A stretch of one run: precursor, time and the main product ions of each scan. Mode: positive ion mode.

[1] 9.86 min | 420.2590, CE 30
Peak m/z = 50.4926 57.2284 77.4568 107.6086 269.5764 318.2640 351.0429
abundance = 82 100 91 89 94 84 82

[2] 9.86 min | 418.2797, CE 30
Peak m/z = 74.0963 88.1119 152.9634 270.7584 279.9327 324.8114
abundance = 63 100 47 36 36 44

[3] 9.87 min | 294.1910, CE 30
Peak m/z = 51.7858 103.8367
abundance = 100 92

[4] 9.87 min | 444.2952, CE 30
Peak m/z = 51.1801 68.6169 73.9353 79.2163 88.1114 96.4328 108.5139 257.6930 280.5362
abundance = 45 49 41 45 100 40 46 42 40

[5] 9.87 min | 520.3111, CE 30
Peak m/z = 61.9022 88.1118 148.8792 406.1568
abundance = 54 100 62 63

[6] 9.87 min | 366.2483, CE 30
Peak m/z = 71.0606 89.9496 118.0347 125.9129
abundance = 100 76 83 94

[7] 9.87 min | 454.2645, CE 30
Peak m/z = 85.3294 88.3889 97.5586 104.2386 166.5247 183.8028 237.4324 377.8657
abundance = 92 89 88 96 90 100 93 93

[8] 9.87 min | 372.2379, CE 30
Peak m/z = 68.8675 82.0547 88.1120 90.3075 210.5028 270.6736 289.5213
abundance = 21 23 100 26 24 22 23

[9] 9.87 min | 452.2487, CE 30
Peak m/z = 67.9017 77.9559 135.1689 141.0126
abundance = 100 95 90 89

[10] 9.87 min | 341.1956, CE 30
Peak m/z = 59.0606 63.9746 134.9779
abundance = 100 75 81

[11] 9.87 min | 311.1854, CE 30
Peak m/z = 63.5988 68.7153 74.3953 76.8635 83.0853 116.5118 181.0819 215.6815
abundance = 100 86 82 86 99 83 99 92

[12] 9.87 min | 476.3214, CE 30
Peak m/z = 88.1118 101.3633 163.3838 234.8575 292.1517
abundance = 100 57 54 55 52

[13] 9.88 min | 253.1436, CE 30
Peak m/z = 50.6091 57.7989 86.4588 99.4687 99.5805 109.1011 253.1421
abundance = 53 53 54 64 57 61 100

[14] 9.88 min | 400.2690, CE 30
Peak m/z = 60.0202 88.1119 106.1385 126.0160 133.0759 134.0787 185.9932 250.2475 378.0062 382.8485
abundance = 34 100 32 26 74 32 27 31 29 27

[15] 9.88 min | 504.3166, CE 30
Peak m/z = 88.1119 123.0808 133.9805 148.9425
abundance = 100 40 41 34

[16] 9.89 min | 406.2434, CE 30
Peak m/z = 82.0495 88.1118 97.0646 288.7296
abundance = 36 100 44 37

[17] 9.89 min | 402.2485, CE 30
Peak m/z = 87.9320 88.1119 209.9054 382.7808
abundance = 27 100 29 27

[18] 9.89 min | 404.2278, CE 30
Peak m/z = 59.0602 86.0954 88.1122 97.0650 185.2007
abundance = 53 30 100 37 27

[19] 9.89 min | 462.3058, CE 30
Peak m/z = 59.0605 78.0027 88.1119 102.1276 393.3517
abundance = 38 33 100 36 36

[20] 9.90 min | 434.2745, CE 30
Peak m/z = 88.1122 92.0000 130.8748 172.7866 380.7819
abundance = 100 33 28 29 29

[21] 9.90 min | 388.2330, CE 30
Peak m/z = 62.4673 69.1263 81.6715 82.7821 88.1117 169.0868 217.6523 368.5404
abundance = 14 14 13 14 100 21 14 17

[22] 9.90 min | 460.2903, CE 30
Peak m/z = 59.0603 76.0732 88.1120 119.0856 121.1011 159.0652 383.3148 405.3611
abundance = 40 34 81 100 38 92 47 34

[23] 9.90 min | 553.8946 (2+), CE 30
Peak m/z = 123.1165 166.6693 172.5929 202.1088 283.2630 284.1864 340.3203 341.3251 353.2944 453.8409 454.3472 485.2881 553.8926 685.3948 686.4064 866.6505
abundance = 54 8 8 27 25 27 100 21 24 85 43 34 64 26 11 10

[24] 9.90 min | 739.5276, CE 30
Peak m/z = 101.9095 134.9657 287.2874 513.0803 587.5694 598.4871
abundance = 40 47 42 52 51 100

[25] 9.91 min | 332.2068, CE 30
Peak m/z = 65.3034 88.1119 89.1359 107.1799 144.7079
abundance = 87 100 94 98 90

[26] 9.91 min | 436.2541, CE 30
Peak m/z = 57.0699 149.0232 167.0338 330.0317 402.7975
abundance = 13 100 26 11 13

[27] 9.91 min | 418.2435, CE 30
Peak m/z = 52.2273 54.1806 88.1119 121.0098 176.6987 248.8833 269.3682 294.3802
abundance = 29 33 100 28 29 31 30 32

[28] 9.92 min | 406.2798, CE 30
Peak m/z = 78.5319 82.6392 88.1121 116.0449 162.3185 191.6331 197.0203 218.5038 277.4198 282.5677
abundance = 31 35 100 34 35 32 31 32 31 38

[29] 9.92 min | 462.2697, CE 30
Peak m/z = 59.0603 60.0109 74.0966 88.1121 99.0440 102.1279 115.8650 415.1646
abundance = 42 38 40 100 64 64 39 35

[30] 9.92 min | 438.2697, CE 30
Peak m/z = 89.0595 133.0853 187.1212 313.1281
abundance = 100 95 69 60

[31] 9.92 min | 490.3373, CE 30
Peak m/z = 59.0603 74.0959 75.0788 88.1119 137.0963 233.2444 302.2395 419.1225
abundance = 57 34 38 100 36 37 38 36

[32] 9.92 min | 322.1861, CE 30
Peak m/z = 60.9333 111.0805 113.1012 134.8375 271.2844
abundance = 84 100 96 91 92

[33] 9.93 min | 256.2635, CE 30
Peak m/z = 60.4550 100.7616 256.2639
abundance = 19 17 100

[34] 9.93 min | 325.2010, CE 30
Peak m/z = 58.5531 72.7574 86.6123 87.3074 103.7065 123.0813 311.1481
abundance = 85 92 89 99 80 100 93

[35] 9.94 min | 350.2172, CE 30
Peak m/z = 50.7307 55.3549 209.9505 293.5582
abundance = 81 99 96 100

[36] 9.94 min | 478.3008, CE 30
Peak m/z = 57.8731 59.0605 76.7825 88.1118 322.5890 341.7388
abundance = 12 12 12 100 13 12

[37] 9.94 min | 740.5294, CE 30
Peak m/z = 119.0854 146.9820 163.0369 184.0739 226.1806 557.4526
abundance = 100 41 19 25 19 28

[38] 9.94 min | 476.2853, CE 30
Peak m/z = 59.0604 70.9226 85.0930 88.1119
abundance = 65 57 65 100

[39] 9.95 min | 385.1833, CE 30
Peak m/z = 88.1119 97.0646 102.1274 109.0646 123.0419
abundance = 61 90 56 100 65

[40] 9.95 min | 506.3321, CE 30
Peak m/z = 59.0602 88.1119 88.1186 97.0645 99.0437 128.0806 133.9100 195.2339 249.9116
abundance = 44 100 37 60 38 31 29 29 34

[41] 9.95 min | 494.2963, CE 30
Peak m/z = 57.0038 86.0309 165.0214 320.9138 358.1939
abundance = 84 100 93 86 78

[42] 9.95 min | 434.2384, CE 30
Peak m/z = 59.0602 60.9667 74.0964 88.1120 261.7396
abundance = 37 43 51 100 37

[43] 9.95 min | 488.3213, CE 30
Peak m/z = 88.1121 102.1278 197.2208 436.1177 449.8669
abundance = 100 52 39 45 34

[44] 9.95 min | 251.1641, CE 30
Peak m/z = 84.2738
abundance = 100

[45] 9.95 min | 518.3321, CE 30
Peak m/z = 59.0601 64.1266 88.1119 122.3943 131.7454 225.2941 390.2562
abundance = 50 32 100 32 38 38 37

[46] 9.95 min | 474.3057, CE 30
Peak m/z = 53.0174 59.0604 70.8957 88.1121 169.9851 250.1223
abundance = 34 37 35 100 37 39

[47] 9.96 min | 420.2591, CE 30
Peak m/z = 59.0605 61.6257 65.8551 70.6848 78.8479 88.1849 90.3995 94.4024 102.1278 102.4503 150.2339 214.4956 233.6168 352.2609
abundance = 89 76 88 73 74 67 79 81 100 90 70 92 84 78

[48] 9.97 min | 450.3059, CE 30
Peak m/z = 59.0606 60.0810 88.1119 394.3672
abundance = 55 49 100 53

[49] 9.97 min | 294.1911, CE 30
Peak m/z = 61.9965 65.9407 195.8971 221.1167
abundance = 92 97 100 89

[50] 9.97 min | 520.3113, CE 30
Peak m/z = 88.1121 113.0592 127.0750 499.4617
abundance = 88 100 88 76

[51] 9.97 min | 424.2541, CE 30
Peak m/z = 52.3275 64.9876 352.5468
abundance = 93 100 99

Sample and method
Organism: Caenorhabditis elegans
Acquired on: Thermo Orbitrap ID-X Tribrid
Run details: genotype: osm-8(dr170) mutant; material: whole worms (day 1 adults); medium: NGM plates with OP50, 51 mM NaCl; method: positive mode lipidomics, C18; time: day 1 adult; sample source: C.Elegans tissue
Title: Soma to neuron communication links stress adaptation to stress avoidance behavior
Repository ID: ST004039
